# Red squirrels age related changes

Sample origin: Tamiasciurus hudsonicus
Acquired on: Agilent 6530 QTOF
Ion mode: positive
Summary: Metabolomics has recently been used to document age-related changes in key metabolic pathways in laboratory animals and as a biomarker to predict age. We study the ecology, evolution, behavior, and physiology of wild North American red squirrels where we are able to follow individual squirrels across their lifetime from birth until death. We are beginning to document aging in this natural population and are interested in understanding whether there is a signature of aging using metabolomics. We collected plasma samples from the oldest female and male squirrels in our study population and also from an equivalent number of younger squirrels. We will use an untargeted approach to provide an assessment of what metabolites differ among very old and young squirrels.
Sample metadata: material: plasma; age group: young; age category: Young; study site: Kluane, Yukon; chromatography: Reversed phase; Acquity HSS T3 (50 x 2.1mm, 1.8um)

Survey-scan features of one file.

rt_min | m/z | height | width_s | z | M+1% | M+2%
2.84 | 265.079 | 2.6e3 | 7 | - | - | -
2.84 | 366.126 | 3.7e3 | 8 | 1 | 27 | -
2.89 | 311.124 | 4.7e3 | 5 | - | - | -
2.89 | 157.084 | 3.3e3 | 8 | - | - | -
2.89 | 225.044 | 5.7e3 | 5 | - | - | -
2.89 | 135.014 | 2.9e3 | 4 | - | - | -
2.89 | 242.070 | 2.6e3 | 5 | - | - | -
2.90 | 207.032 | 3.0e3 | 5 | - | - | -
2.90 | 126.977 | 2.7e3 | 4 | - | - | -
2.91 | 199.105 | 2.7e3 | 11 | - | - | -
2.93 | 276.180 | 3.6e3 | 6 | - | - | -
2.98 | 203.078 | 4.5e3 | 19 | - | - | -
2.98 | 221.091 | 3.6e3 | 14 | - | - | -
2.99 | 207.087 | 9.8e3 | 11 | 1 | 15 | -
2.99 | 141.053 | 3.8e3 | 14 | - | - | -
2.99 | 258.091 | 2.8e3 | 9 | - | - | -
3.02 | 142.085 | 2.8e3 | 15 | - | - | -
3.02 | 185.077 | 2.6e3 | 10 | - | - | -
3.03 | 182.079 | 7.2e3 | 9 | - | - | -
3.03 | 100.075 | 3.3e3 | 8 | - | - | -
3.04 | 160.096 | 4.3e3 | 8 | - | - | -
3.04 | 158.081 | 1.8e4 | 10 | 1 | 11 | -
3.04 | 140.070 | 4.5e3 | 10 | - | - | -
3.06 | 307.666 | 7.1e3 | 5 | 2 | 36 | -
3.07 | 308.167 | 2.6e3 | 5 | - | - | -
3.09 | 100.112 | 9.9e3 | 7 | 1 | 9 | -
3.09 | 144.101 | 3.0e3 | 9 | - | - | -
3.09 | 215.089 | 4.2e3 | 41 | 1 | 13 | -
3.15 | 382.180 | 1.3e4 | 5 | 1 | 27 | -
3.17 | 191.081 | 2.6e3 | 6 | - | - | -
3.18 | 171.062 | 2.9e3 | 5 | - | - | -
3.19 | 158.016 | 4.1e3 | 2 | - | - | -
3.22 | 200.072 | 5.2e3 | 7 | - | - | -
3.22 | 178.092 | 3.1e3 | 4 | - | - | -
3.24 | 182.985 | 5.1e3 | 59 | - | - | -
3.24 | 97.969 | 3.1e3 | 57 | - | - | -
3.31 | 144.102 | 1.8e4 | 7 | 1 | 10 | -
3.32 | 126.089 | 2.6e3 | 9 | - | - | -
3.39 | 461.211 | 1.1e4 | 4 | 1 | 23 | 5
3.39 | 129.537 | 4.6e3 | 8 | - | - | -
